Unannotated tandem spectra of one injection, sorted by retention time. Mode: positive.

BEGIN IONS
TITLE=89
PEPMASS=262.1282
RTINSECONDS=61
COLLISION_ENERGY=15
136.0753 100
262.1307 72
133.0300 56
199.1063 45
115.0592 44
130.1246 39
145.1035 32
201.9712 30
138.0557 27
101.0250 26
195.1003 24
145.1081 24
119.0488 22
202.8659 22
120.0565 21
127.0420 21
164.9874 21
192.8811 21
141.0193 21
143.0723 20
106.0691 18
110.9734 18
111.9619 18
111.9721 18
156.0322 18
207.8959 17
129.9735 17
103.0393 16
END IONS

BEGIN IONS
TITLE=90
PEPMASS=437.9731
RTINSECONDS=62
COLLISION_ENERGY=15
201.9571 100
173.9626 63
131.9489 46
145.9662 38
101.9764 37
129.9706 31
155.9510 31
131.9540 21
113.9385 18
114.9481 17
225.0666 16
202.9567 16
111.9596 14
140.9650 14
157.9660 13
103.9552 13
206.9829 12
139.9531 12
127.9539 11
130.9793 10
112.9661 10
256.9608 10
134.9614 8
146.9767 8
215.0151 8
164.9899 8
156.9583 8
273.9789 8
END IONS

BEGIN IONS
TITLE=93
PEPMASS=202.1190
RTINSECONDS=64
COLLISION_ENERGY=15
126.0929 100
128.0223 87
131.0296 68
174.0489 65
185.0462 59
121.9873 56
101.9969 52
106.0672 52
110.0605 52
126.0011 52
139.0024 50
152.0631 48
115.0382 48
158.1326 46
134.0814 43
114.0674 41
128.0625 39
159.0685 35
157.0877 35
145.9055 31
114.0009 30
110.0967 28
163.8915 26
END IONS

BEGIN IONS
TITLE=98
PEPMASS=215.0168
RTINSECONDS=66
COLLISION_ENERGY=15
103.9944 100
118.9218 96
130.0507 58
200.2054 48
153.0679 40
197.0927 40
148.0612 37
132.9604 34
108.0543 33
136.9440 33
133.9952 31
135.0138 31
202.1154 31
124.0309 28
157.0857 28
142.9234 27
112.8987 27
174.8795 27
122.8660 22
133.9207 22
169.9470 22
END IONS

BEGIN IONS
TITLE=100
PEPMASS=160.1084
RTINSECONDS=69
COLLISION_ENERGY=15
100.0745 100
160.1044 50
101.8651 35
103.0386 33
158.0584 24
118.0375 20
150.8839 18
101.0593 17
END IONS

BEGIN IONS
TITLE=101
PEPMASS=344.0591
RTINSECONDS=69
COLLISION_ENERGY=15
215.0144 100
150.9431 87
170.0476 87
216.8315 73
112.9919 69
144.0134 66
182.9928 61
122.0361 52
152.0340 49
156.0295 48
344.0642 44
184.0014 41
280.0549 41
156.0182 38
297.2234 38
102.0533 35
150.9689 34
118.0762 34
199.8850 34
212.8411 34
216.0230 34
245.8343 34
136.9414 32
187.9242 32
156.9837 31
111.9856 30
165.0532 30
168.0656 30
END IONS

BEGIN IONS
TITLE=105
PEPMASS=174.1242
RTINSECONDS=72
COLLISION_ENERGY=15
118.9215 100
111.0141 53
174.1261 37
104.0492 36
158.9527 32
159.1028 30
156.0855 26
END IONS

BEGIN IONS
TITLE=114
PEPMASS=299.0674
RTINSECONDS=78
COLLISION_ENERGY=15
139.0014 100
111.0422 36
162.9701 29
127.0426 25
145.0782 24
129.1293 23
170.9101 23
112.0342 19
122.9160 19
166.0742 19
194.1340 18
243.0088 16
231.8625 16
228.1053 15
236.8980 15
128.9640 14
178.0673 14
131.9460 13
212.8710 13
239.0047 13
293.9343 12
180.9077 11
150.9514 11
158.0124 11
172.8645 11
135.0469 10
136.0417 10
166.9644 10
END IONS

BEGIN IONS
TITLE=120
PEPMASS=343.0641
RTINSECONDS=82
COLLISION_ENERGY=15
152.0571 100
135.0300 21
132.0441 17
149.0069 15
220.1146 15
216.9397 14
213.8688 13
137.9767 12
198.0235 12
175.1225 11
281.0687 10
110.0329 10
150.9483 10
258.0446 9
321.9940 9
107.0864 9
251.9247 9
313.7879 9
153.0615 8
257.9351 8
154.0487 7
127.8921 7
215.9996 7
307.1415 7
134.9721 6
154.8938 6
167.0338 6
164.0329 6
END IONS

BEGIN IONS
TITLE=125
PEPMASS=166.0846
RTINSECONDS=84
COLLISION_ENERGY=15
104.0282 100
115.0535 96
166.0834 78
152.0105 74
124.0867 56
118.1310 48
124.0478 47
148.0375 44
150.0244 44
126.1067 40
122.0594 38
111.0012 34
141.0394 32
103.0550 30
109.0627 30
END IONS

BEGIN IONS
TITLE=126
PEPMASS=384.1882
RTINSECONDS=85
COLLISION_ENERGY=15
252.0716 100
110.0721 48
162.0773 40
192.0521 28
156.0771 26
252.0800 25
150.0545 21
189.0429 19
234.0642 19
136.0650 17
209.0771 17
120.0591 16
188.0594 15
124.9933 13
242.0451 12
164.0796 12
120.0416 12
137.0617 12
208.0753 11
302.8023 10
256.8803 10
204.8330 9
170.9126 9
111.0693 9
251.1407 9
134.0693 9
164.9243 9
210.0372 9
END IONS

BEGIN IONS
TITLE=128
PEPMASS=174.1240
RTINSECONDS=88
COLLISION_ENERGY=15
174.1231 100
130.0651 36
146.1239 35
114.9608 27
101.0184 20
122.9165 20
157.9457 20
105.0381 18
117.0348 18
130.1250 17
123.8792 16
159.1158 16
111.8572 11
END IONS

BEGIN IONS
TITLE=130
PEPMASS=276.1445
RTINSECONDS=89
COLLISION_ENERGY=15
201.0446 100
276.1432 47
144.1017 42
202.0504 28
185.0082 27
258.1321 26
225.8975 24
199.0624 24
129.0794 21
167.0023 18
237.0199 18
147.0840 17
232.8981 17
115.0414 15
156.9004 15
197.9835 14
132.0675 13
158.9973 13
219.8939 12
200.0018 11
176.0346 11
202.0452 10
135.0413 9
198.0696 9
122.9983 9
165.9140 9
END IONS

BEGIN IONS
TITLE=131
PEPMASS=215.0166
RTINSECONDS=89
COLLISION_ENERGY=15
118.9188 100
127.9689 98
148.0774 89
152.0691 60
180.9870 49
125.0748 40
133.0042 40
170.9990 40
136.9298 34
141.0640 34
179.0446 32
115.0909 30
END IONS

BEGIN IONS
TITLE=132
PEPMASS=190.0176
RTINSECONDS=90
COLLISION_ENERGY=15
110.0725 100
113.9531 68
127.0247 43
115.0542 32
END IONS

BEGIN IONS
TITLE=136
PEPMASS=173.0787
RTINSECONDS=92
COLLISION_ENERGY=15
132.0433 100
130.0667 95
104.0527 45
130.1204 41
121.0116 33
125.0709 28
121.9044 26
115.0537 23
131.9319 23
146.0529 23
END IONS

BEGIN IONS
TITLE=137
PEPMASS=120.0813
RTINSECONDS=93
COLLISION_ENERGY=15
120.0813 100
103.0545 93
END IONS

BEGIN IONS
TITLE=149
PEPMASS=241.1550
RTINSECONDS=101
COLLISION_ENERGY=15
241.1564 100
196.0955 31
215.0435 17
197.1651 15
157.9134 13
157.0661 12
198.0589 12
183.0658 11
109.0470 11
126.9878 10
168.0459 10
104.0488 10
136.0425 9
198.1091 9
156.0830 8
180.0413 8
200.0733 8
137.9971 7
177.0715 7
118.9218 6
222.9163 6
131.9513 6
122.9737 6
143.9788 6
201.0397 5
183.9136 5
220.0801 5
100.9675 5
END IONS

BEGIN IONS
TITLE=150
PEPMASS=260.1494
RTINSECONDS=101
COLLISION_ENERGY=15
144.1052 100
182.9209 25
172.0264 22
203.8624 22
146.0603 20
142.0313 19
162.9681 17
188.0957 16
148.0490 15
128.8993 15
218.0343 14
194.0632 13
165.9839 13
108.9944 13
182.0135 11
197.8575 11
209.8892 11
146.9994 10
196.0478 10
108.0542 10
199.0934 9
148.0400 9
121.0285 9
154.9645 9
175.0300 9
152.0728 8
162.0247 8
203.9339 8
END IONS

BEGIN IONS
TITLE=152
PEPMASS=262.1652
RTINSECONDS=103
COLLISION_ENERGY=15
262.1643 100
144.1021 47
144.1065 46
122.0727 44
113.1031 40
160.1408 34
145.0489 29
129.1130 28
147.9848 28
114.8803 28
251.0371 28
190.9257 27
120.9624 24
116.0554 24
157.0795 20
179.0956 19
142.8125 18
185.0807 18
108.0133 18
134.0498 17
257.9777 17
111.0209 16
132.9025 16
159.9991 16
183.0746 16
186.0848 16
135.9559 16
104.9579 16
END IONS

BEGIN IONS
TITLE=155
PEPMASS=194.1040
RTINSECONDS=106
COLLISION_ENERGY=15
194.1064 100
120.9530 76
150.0921 74
154.9829 63
144.0456 57
151.0987 57
121.0263 51
117.0720 48
107.0502 48
119.0601 46
103.0563 46
121.0312 45
149.0467 44
180.2206 43
118.9238 39
138.9383 39
130.0657 37
109.0767 35
139.0546 35
120.0455 28
120.8670 28
135.0427 28
169.0749 28
115.0535 26
END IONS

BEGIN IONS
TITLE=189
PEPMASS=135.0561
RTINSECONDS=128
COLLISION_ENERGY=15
135.0539 100
119.0482 96
108.0441 69
106.0319 65
105.0699 58
END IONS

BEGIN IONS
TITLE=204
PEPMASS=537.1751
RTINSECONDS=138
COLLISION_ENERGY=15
178.0329 100
179.0358 56
150.0379 37
180.0287 35
537.1720 26
537.1828 18
360.1457 11
151.0410 11
361.1400 11
152.0336 10
359.1428 8
109.0113 6
181.0309 6
315.0885 4
223.0901 3
362.1408 3
153.0374 2
111.0077 2
491.1221 2
110.0152 2
314.0880 2
314.0768 1
491.1129 1
363.2044 1
492.1240 1
224.0918 1
192.0475 1
352.1542 1
END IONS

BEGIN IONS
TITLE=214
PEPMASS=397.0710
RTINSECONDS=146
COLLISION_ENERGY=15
221.0805 100
174.0250 85
225.1114 83
177.0267 54
269.0331 50
222.0828 50
113.9789 42
141.0162 42
161.0294 41
121.1036 40
264.1469 38
236.9873 37
355.1862 37
167.0711 36
351.1099 36
225.1521 35
107.0864 35
237.0933 34
105.0315 33
202.0130 32
266.0687 31
224.0759 30
221.0469 30
221.2120 30
136.0401 29
218.0172 28
180.0915 28
133.0665 27
END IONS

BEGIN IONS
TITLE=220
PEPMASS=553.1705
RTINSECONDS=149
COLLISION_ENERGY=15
178.0326 100
376.1418 52
179.0365 51
180.0292 43
150.0372 40
375.1386 31
151.0397 15
377.1344 14
378.1424 13
375.1471 9
208.1019 8
269.0681 7
379.1797 7
163.0855 7
360.0735 6
425.1886 6
409.9994 6
187.0204 6
211.0911 6
137.0256 5
377.1256 5
419.0564 5
214.0512 5
169.1015 4
331.0830 4
242.0437 4
269.0571 4
270.0540 4
END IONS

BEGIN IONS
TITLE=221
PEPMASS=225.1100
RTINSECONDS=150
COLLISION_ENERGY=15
123.0121 100
153.9085 85
167.9981 85
196.0947 77
164.9271 69
149.0213 67
141.0719 58
168.0800 55
182.0949 54
116.9481 52
161.0977 52
167.1119 52
149.1857 48
163.1167 48
187.0080 48
170.1007 46
168.0857 43
136.9902 42
189.0427 42
121.0277 40
223.0629 38
132.9943 37
169.0651 37
180.0675 37
159.0674 33
162.0538 33
164.0135 32
178.0865 31
END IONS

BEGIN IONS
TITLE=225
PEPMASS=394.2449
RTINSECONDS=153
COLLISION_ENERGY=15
259.0826 100
314.1351 46
188.0824 29
260.0829 27
214.0640 24
219.0622 20
221.0776 15
161.0715 15
260.0876 11
189.0833 9
186.0691 9
319.1300 8
376.1379 8
173.1326 8
216.0815 7
150.9748 7
290.1378 7
348.3164 6
213.0932 5
170.0740 5
184.0887 5
216.0606 5
146.1026 5
213.0792 5
266.3181 5
270.0942 5
174.1167 5
167.0389 5
END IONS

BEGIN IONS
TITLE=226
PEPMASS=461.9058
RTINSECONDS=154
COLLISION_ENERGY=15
461.9050 100
370.3415 31
211.0467 28
285.8383 27
160.0552 25
197.9960 25
303.1173 24
268.0684 23
288.0652 23
289.0717 23
315.1589 23
183.1179 23
210.0319 23
181.1331 22
217.9238 21
132.9732 20
353.1134 20
239.1131 18
289.9463 18
318.1234 18
395.6675 18
186.0797 17
190.0015 17
212.0226 17
126.9688 17
156.0105 17
283.0766 17
407.1837 17
END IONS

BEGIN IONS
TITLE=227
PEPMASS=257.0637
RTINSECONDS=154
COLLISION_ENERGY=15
177.9704 100
192.0326 30
217.0271 28
195.9844 26
191.9981 24
218.9970 21
143.0361 19
170.0466 18
203.1027 18
105.0696 18
117.0578 17
194.9754 17
134.8960 17
244.1216 17
146.0313 17
136.9334 16
135.9279 15
173.0277 15
172.9515 14
210.0771 14
122.9839 14
156.0840 14
179.0367 13
144.0477 13
198.0698 13
144.0546 13
165.9957 12
194.9905 12
END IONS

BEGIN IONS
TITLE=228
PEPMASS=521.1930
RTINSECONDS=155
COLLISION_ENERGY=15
345.1527 100
178.0317 15
346.1558 12
224.0425 9
407.1196 9
344.1157 8
480.1942 7
193.1233 6
379.1670 6
331.2177 6
420.0688 6
150.0333 6
300.0699 6
333.0927 6
229.0982 5
372.1334 5
411.2155 5
330.1040 5
347.1586 5
461.7309 5
196.9724 5
235.0277 5
407.4481 5
211.0466 4
345.0934 4
521.1905 4
142.0320 4
375.2025 4
END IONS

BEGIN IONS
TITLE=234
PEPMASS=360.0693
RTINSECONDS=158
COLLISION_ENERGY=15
273.1230 100
170.0847 35
213.1041 33
255.1149 33
199.0853 29
227.0791 25
200.0927 23
301.1173 20
243.1114 19
150.0370 18
274.1312 17
302.1211 17
218.0972 17
185.1089 16
203.0067 15
245.1304 14
331.1411 14
199.0919 14
199.1213 13
196.1215 13
168.0838 12
280.0556 11
184.1014 11
283.1133 11
185.0715 11
244.0957 11
255.1213 11
157.0880 10
END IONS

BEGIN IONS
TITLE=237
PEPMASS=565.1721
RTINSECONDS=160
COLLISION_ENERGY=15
178.0329 100
179.0358 36
389.1520 29
180.0286 28
150.0376 25
565.1711 24
388.1405 9
151.0403 8
152.0339 8
297.0778 7
296.0751 7
109.0111 6
390.1559 5
387.1371 4
298.0867 4
299.0938 4
533.1307 4
298.0687 4
534.1297 3
357.0988 3
181.0327 3
207.0596 3
344.0952 2
208.0636 2
300.0879 2
192.0450 2
174.0800 2
209.0556 2
END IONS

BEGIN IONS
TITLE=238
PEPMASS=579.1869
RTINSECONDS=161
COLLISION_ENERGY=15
178.0328 100
179.0358 51
579.1864 43
180.0290 39
150.0380 29
151.0410 13
402.1564 12
152.0337 11
403.1496 8
297.0774 7
296.0743 6
109.0116 5
401.1523 4
533.1307 4
298.0863 4
181.0315 4
298.0696 3
534.1266 3
192.0468 3
357.1000 3
123.0449 3
299.0918 3
191.0399 2
110.0150 2
403.1634 2
111.0069 2
404.1517 2
356.0953 2
END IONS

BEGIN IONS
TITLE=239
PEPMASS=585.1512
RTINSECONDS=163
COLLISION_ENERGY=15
409.1183 100
585.1508 48
197.0488 23
391.8885 20
411.1383 17
243.0510 17
251.0603 17
214.0063 17
333.1511 17
256.7310 16
393.4174 16
410.1214 16
408.0680 15
168.1207 15
234.0179 14
296.0702 14
539.9681 14
170.0036 14
437.8892 14
140.0435 13
193.0514 12
277.9428 12
514.3038 12
167.0326 12
204.0197 12
359.1221 12
368.0597 12
426.9819 12
END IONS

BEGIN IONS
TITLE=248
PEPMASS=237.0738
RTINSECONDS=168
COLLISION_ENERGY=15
204.0851 100
135.0284 85
173.8495 81
111.8587 79
157.9459 78
237.0749 74
149.8705 71
119.0885 69
123.0809 64
107.0859 63
128.0514 63
139.0398 58
126.8328 53
234.8858 49
225.2578 48
177.0580 47
147.8769 45
112.0028 44
166.1158 42
219.1559 42
147.0790 42
115.0547 40
154.9901 40
176.1158 40
212.0321 40
191.0856 40
153.8579 39
129.0694 38
END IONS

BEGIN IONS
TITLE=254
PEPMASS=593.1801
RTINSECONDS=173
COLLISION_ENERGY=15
178.0328 100
150.0384 30
179.0361 17
532.1262 15
417.1465 9
593.1753 9
180.0296 8
296.0742 8
533.1288 7
593.1857 5
194.0277 3
109.0104 3
534.1259 2
532.1399 2
123.0443 2
372.0910 2
180.0243 2
472.1094 2
297.0721 2
151.0398 2
166.0290 1
297.0781 1
215.9987 1
234.1377 1
524.2092 1
171.1887 1
234.0092 1
356.0903 1
END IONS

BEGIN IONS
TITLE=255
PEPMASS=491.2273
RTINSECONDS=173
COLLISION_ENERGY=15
349.1810 100
375.1857 97
396.1850 88
232.9854 80
157.9926 75
455.2173 61
135.0823 61
165.0573 61
174.0077 61
253.1226 59
454.2270 57
367.1961 55
277.1616 55
149.9755 54
263.0647 53
203.9736 51
303.1754 50
234.1367 49
477.1862 49
239.0826 47
295.1322 47
205.0572 46
263.0859 46
360.1738 46
178.9801 45
288.0048 45
165.0673 43
207.1133 43
END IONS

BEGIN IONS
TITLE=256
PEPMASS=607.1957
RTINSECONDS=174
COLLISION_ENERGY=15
194.0275 100
607.1948 41
370.0599 39
166.0327 14
431.1591 13
418.1550 9
195.0318 7
326.0870 7
386.1044 7
371.0703 5
431.1708 5
196.0222 4
328.1046 4
443.1965 4
542.4565 4
371.0614 4
371.6926 3
279.1264 3
215.9964 3
259.9208 3
432.4823 3
433.1770 3
125.0081 3
327.0878 3
469.8008 3
423.0593 3
181.0133 3
275.0555 3
END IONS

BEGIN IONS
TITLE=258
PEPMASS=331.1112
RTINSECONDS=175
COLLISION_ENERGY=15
178.0333 100
178.9648 89
150.0367 86
205.9740 73
176.9617 53
154.0209 51
218.0822 50
176.9671 50
233.9711 48
214.1249 46
119.0853 43
206.9738 40
150.0170 40
136.0199 39
160.9900 39
135.0941 38
271.1418 38
217.0817 37
210.8752 36
246.2956 36
160.0243 35
179.9932 35
191.0415 34
132.0417 32
200.1267 32
183.1723 32
149.1227 31
129.9736 31
END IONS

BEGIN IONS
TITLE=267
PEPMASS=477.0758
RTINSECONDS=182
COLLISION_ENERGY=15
397.1196 100
398.1217 21
399.1161 11
477.0766 10
178.0300 3
178.0351 3
191.0643 3
366.0792 3
150.0375 2
225.0803 2
379.1097 2
153.0203 2
368.0754 2
303.0876 2
117.0345 2
417.9481 2
348.0032 1
472.3195 1
112.9927 1
177.0546 1
127.0529 1
108.9954 1
235.0824 1
216.0415 1
285.1261 1
246.1027 1
238.9241 1
316.9996 1
END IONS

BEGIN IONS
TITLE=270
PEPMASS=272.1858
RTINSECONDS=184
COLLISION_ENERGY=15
170.0625 100
208.0222 88
112.9915 83
125.9910 83
144.8706 75
179.0386 75
153.0247 60
187.9805 60
192.9613 60
121.0333 58
184.0727 56
226.0515 52
253.0529 52
129.0756 48
139.8661 48
159.1131 48
167.0384 48
189.0206 48
194.0946 48
221.0525 48
233.0521 48
225.1101 46
144.9799 44
112.9707 40
136.9936 40
114.9750 38
195.0760 38
113.9523 35
END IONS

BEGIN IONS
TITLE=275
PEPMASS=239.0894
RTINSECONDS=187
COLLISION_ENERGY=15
156.8900 100
119.0892 98
107.0518 89
127.0573 77
168.9993 77
119.0511 70
196.0358 70
179.0725 66
129.0685 64
113.9388 62
134.9116 57
149.0951 57
154.0620 57
182.0827 57
148.0534 55
166.0432 53
137.0975 47
239.0862 47
152.0663 43
179.0663 43
178.9698 43
121.1046 40
133.1008 40
164.1169 40
125.0972 38
187.1095 38
112.0777 36
115.9164 36
END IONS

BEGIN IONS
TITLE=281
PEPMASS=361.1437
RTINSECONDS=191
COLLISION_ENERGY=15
178.0329 100
151.0425 33
254.1447 27
267.8414 26
172.0710 23
150.0331 23
110.0714 23
361.1449 23
170.0905 22
272.8435 21
298.0987 19
299.1082 18
150.0398 18
109.0092 17
257.0694 14
326.9663 14
130.0656 12
274.0408 12
197.0867 12
202.1283 11
346.1750 11
310.1265 11
190.9256 11
232.0784 10
180.1062 10
206.8222 10
286.0533 10
139.9795 10
END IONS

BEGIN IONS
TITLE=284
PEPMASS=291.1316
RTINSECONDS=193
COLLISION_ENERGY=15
291.1306 100
247.0627 90
115.0546 83
168.0793 77
233.8539 77
153.0707 71
207.7851 69
248.2606 65
152.0330 55
144.9949 51
214.7928 50
187.1065 49
198.2160 49
216.8549 44
226.1515 44
198.2066 42
154.9461 41
161.8929 41
167.0388 40
167.1422 40
207.0681 38
193.9026 38
140.8429 37
167.0614 37
182.0736 37
232.0574 37
236.2157 37
149.0425 36
END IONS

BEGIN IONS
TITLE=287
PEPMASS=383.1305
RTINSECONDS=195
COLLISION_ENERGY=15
209.1150 100
207.1024 17
117.0723 13
169.0639 13
134.9715 11
210.1173 11
303.0510 10
116.9685 10
171.8610 10
383.1307 10
343.9787 10
313.0574 9
338.2050 8
122.0983 8
208.1010 8
128.0571 8
117.0583 7
181.0594 7
119.0863 7
307.1836 7
248.0181 6
183.0141 6
227.1442 6
251.8363 6
283.8601 6
325.0557 6
162.0821 6
257.9278 6
END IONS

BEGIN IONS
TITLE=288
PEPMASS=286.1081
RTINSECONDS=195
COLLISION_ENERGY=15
215.1262 100
128.8754 62
199.9914 54
146.0567 50
124.9919 48
110.9768 47
149.9786 47
125.0726 45
217.0932 44
271.0898 44
122.0990 37
163.0603 37
192.9156 37
107.0511 36
161.9759 36
209.8744 36
115.0565 35
159.0883 34
229.8767 34
243.1498 33
151.1186 31
198.9319 31
187.0734 29
199.9960 28
121.9761 28
177.0216 25
199.0880 25
185.9394 24
END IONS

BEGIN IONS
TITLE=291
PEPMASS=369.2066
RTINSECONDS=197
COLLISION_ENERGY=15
369.2052 100
145.0176 33
262.1392 29
324.1174 29
326.1537 29
176.0074 21
217.0193 21
218.9631 21
270.8122 21
333.1483 20
100.9899 19
225.0971 18
236.0109 18
277.0926 18
183.0922 17
267.0032 17
113.9742 16
121.9680 16
141.9975 16
141.0201 16
165.9911 16
188.0352 16
231.0343 15
253.0937 14
287.8547 14
148.9188 14
140.9905 14
280.0735 14
END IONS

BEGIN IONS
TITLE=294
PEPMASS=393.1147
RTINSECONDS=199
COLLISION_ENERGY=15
185.0450 100
143.1065 74
265.8991 74
170.0065 56
149.0222 53
179.0380 53
242.0883 50
235.9558 47
150.0234 45
167.9140 45
231.1488 45
245.0640 45
231.0808 42
242.1050 42
345.0303 42
168.0886 41
376.2145 39
133.1017 39
315.1520 38
203.1120 36
315.0162 36
223.0654 36
242.0318 35
170.1090 33
181.0251 33
203.2552 33
215.0725 33
233.0886 33
END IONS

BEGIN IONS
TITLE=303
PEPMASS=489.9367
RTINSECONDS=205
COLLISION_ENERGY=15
489.9370 100
316.1228 5
311.8766 4
289.9396 4
288.3515 3
155.1190 3
170.0649 3
289.9498 3
299.0031 3
317.1546 3
299.1902 2
102.1200 2
318.1284 2
159.0437 2
195.0335 2
365.4276 2
416.8489 2
100.1117 2
316.0800 2
394.6682 2
350.0969 2
217.9248 2
117.0322 2
137.0962 2
145.0321 2
417.8497 2
100.1159 2
287.1283 2
END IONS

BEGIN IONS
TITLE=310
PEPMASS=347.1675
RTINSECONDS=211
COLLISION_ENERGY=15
185.2041 100
243.1530 98
149.0952 94
173.0981 85
187.9895 83
170.9140 79
285.1837 77
121.1019 71
284.2623 69
144.1040 67
185.1179 67
121.0002 62
165.0646 62
139.1136 60
147.1161 58
200.0434 56
226.9101 56
285.1312 56
121.0344 54
229.9628 54
135.0910 52
164.0805 52
219.0494 50
259.0249 50
118.8872 46
275.1840 46
129.0707 44
206.8511 44
END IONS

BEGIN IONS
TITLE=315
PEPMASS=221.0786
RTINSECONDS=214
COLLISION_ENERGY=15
196.0772 100
127.0370 47
174.9664 36
151.0117 29
115.0549 28
141.9583 24
147.0446 23
152.9156 20
186.8297 18
166.0756 17
END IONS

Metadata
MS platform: Waters SYNAPT G2-S
